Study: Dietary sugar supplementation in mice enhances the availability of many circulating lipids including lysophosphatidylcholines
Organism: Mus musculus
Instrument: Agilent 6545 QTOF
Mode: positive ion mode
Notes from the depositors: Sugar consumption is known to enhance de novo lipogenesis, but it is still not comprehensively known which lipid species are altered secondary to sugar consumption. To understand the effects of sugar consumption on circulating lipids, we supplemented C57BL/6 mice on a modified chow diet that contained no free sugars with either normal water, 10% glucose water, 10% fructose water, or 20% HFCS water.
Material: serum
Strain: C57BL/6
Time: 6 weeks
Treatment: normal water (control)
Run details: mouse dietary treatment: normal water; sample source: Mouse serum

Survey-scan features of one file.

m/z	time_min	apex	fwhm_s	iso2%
429.4	17.08	2.3e3	8	-
742.6	17.09	3.8e3	6	-
758.6	17.10	1.6e4	9	-
284.3	17.10	2.8e3	7	-
806.6	17.10	3.1e3	10	-
782.6	17.10	2.7e3	10	-
834.6	17.11	7.2e5	3	13
810.6	17.11	6.3e3	4	15
856.6	17.12	5.7e4	6	10
795.6	17.12	6.4e3	7	-
872.6	17.12	1.9e3	9	-
794.6	17.15	1.5e4	6	-
731.6	17.15	3.3e3	5	14
385.3	17.15	2.1e3	5	-
924.6	17.15	2.4e3	9	14
656.5	17.16	1.9e3	2	-
734.6	17.17	1.6e4	8	10
724.5	17.21	3.7e3	6	-
656.5	17.22	2.7e3	5	-
756.6	17.22	1.9e3	10	-
661.5	17.23	2.2e3	5	-
744.6	17.26	2.3e3	6	19
762.6	17.27	2.1e3	2	-
761.6	17.32	4.8e4	2	-
867.5	17.36	2.4e3	7	-
782.6	17.37	3.3e4	7	-
850.6	17.37	3.4e3	9	-
760.6	17.38	2.0e5	9	7
798.5	17.38	2.2e3	8	18
807.6	17.44	2.0e3	5	-
832.6	17.44	5.1e4	2	-
792.6	17.44	4.2e3	6	-
900.6	17.45	2.9e3	8	14
848.6	17.46	3.2e3	8	-
833.1	17.47	2.4e3	6	-
917.6	17.47	1.9e3	6	-
832.6	17.48	6.0e4	5	-
550.6	17.48	2.4e3	7	-
810.6	17.49	4.4e5	8	11
1482.9	17.52	5.4e3	6	-
1504.9	17.52	4.4e3	6	-
836.6	17.53	1.0e4	7	11
445.4	17.54	2.0e3	6	-
788.6	17.59	1.5e4	2	-
1572.2	17.67	2.1e3	5	-
786.6	17.68	6.3e5	8	10
808.6	17.68	9.1e4	10	-
1594.2	17.68	2.0e3	7	-
809.1	17.69	4.8e3	8	-
824.6	17.69	4.3e3	11	-
876.6	17.71	6.0e3	10	14
893.6	17.71	3.2e3	15	-
768.6	17.78	8.7e3	6	11
790.5	17.78	3.0e3	6	15
605.3	17.86	9.8e4	4	4
744.6	17.91	2.4e3	2	-
744.6	17.94	2.9e3	4	16
812.6	18.02	1.2e4	10	11
834.6	18.02	2.9e3	11	-
764.6	18.02	2.5e3	10	16
663.5	18.04	3.5e3	6	-
776.6	18.06	1.5e4	3	12
798.5	18.06	5.8e3	6	-
650.6	18.06	2.5e3	5	13
820.5	18.06	1.9e3	7	-
778.6	18.24	9.6e3	6	13
800.6	18.24	4.0e3	6	-
639.5	18.27	3.0e3	6	-
537.5	18.34	4.3e3	4	-
559.5	18.34	3.1e3	7	-
624.6	18.35	6.2e3	8	-
638.7	18.37	3.3e3	7	-
752.6	18.39	4.6e3	6	-
774.5	18.40	2.1e3	6	-
514.4	18.54	2.0e3	6	-
788.6	18.56	1.2e4	4	-
811.7	18.56	4.1e3	7	15
754.6	18.57	4.0e3	6	15
776.6	18.57	2.0e3	6	-
789.6	18.59	5.3e3	9	7
810.6	18.59	2.9e3	8	-
689.5	18.59	2.0e3	6	15
730.6	18.74	2.3e3	6	-
784.6	18.75	3.9e3	5	-
766.6	18.77	4.3e3	2	-
750.6	18.80	5.2e5	2	-
685.4	18.83	4.8e4	7	8
750.6	18.84	7.3e5	2	12
680.5	18.84	4.6e4	5	8
778.6	18.84	3.2e4	6	11
707.5	18.84	8.5e3	6	11
721.5	18.84	1.9e3	9	-
764.6	18.85	4.2e5	7	11
663.5	18.85	2.2e5	6	6
1347.9	18.85	1.3e4	5	-
1342.9	18.85	7.8e3	4	-
736.5	18.85	7.1e3	6	12
701.4	18.88	4.3e3	10	18
830.7	18.95	2.4e3	6	19
615.5	19.03	2.9e3	6	-
